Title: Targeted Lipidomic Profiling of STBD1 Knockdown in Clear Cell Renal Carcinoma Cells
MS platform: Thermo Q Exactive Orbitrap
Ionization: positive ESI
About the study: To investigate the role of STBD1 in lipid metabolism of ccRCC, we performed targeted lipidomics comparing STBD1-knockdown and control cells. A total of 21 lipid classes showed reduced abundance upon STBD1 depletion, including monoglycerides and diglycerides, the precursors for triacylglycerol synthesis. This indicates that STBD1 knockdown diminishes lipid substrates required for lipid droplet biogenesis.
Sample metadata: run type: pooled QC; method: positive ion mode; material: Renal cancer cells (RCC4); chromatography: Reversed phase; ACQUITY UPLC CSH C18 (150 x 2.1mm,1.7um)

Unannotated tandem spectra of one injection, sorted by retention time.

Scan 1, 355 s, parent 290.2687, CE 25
<pre>
103.8976;41
111.0815;52
242.2478;180
280.7256;53
282.7009;49
290.2679;1000
</pre>

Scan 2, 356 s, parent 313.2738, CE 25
<pre>
97.1017;954
135.1161;730
139.9783;736
141.0539;690
293.9053;868
313.2722;1000
</pre>

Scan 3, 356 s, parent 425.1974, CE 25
<pre>
87.9617;320
88.1129;937
90.9771;943
102.1283;347
220.9347;1000
288.9201;478
</pre>

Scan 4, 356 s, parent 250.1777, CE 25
<pre>
89.1238;94
189.1315;96
241.9882;118
250.1783;1000
</pre>

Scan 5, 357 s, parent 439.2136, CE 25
<pre>
88.1126;418
97.4809;89
102.1282;1000
170.7592;51
202.6220;50
214.3719;48
</pre>

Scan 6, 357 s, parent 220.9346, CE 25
<pre>
90.9772;1000
158.1949;54
161.1319;60
</pre>

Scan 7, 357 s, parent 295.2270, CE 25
<pre>
164.9202;816
178.1027;525
266.8925;647
277.2152;998
295.2260;1000
</pre>

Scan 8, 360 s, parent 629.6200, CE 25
<pre>
76.0620;65
256.2633;1000
284.2951;946
309.9984;61
312.3259;354
533.0914;70
</pre>

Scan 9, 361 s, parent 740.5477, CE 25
<pre>
88.1127;1000
119.0858;35
142.0911;21
195.1408;25
276.0515;23
580.4963;46
580.5797;55
</pre>

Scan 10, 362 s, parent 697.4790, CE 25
<pre>
82.8910;119
95.8696;120
98.1372;128
107.8572;129
119.0858;1000
239.2371;343
242.0870;116
251.0788;121
385.2973;214
389.1259;158
519.3680;130
</pre>

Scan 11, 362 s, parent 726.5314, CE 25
<pre>
119.0859;1000
184.0733;925
671.9258;232
674.6261;265
</pre>

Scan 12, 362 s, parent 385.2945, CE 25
<pre>
81.0705;759
95.0859;899
129.0546;791
159.8444;386
231.8827;388
266.8932;504
280.7871;381
316.3335;374
385.2907;1000
</pre>
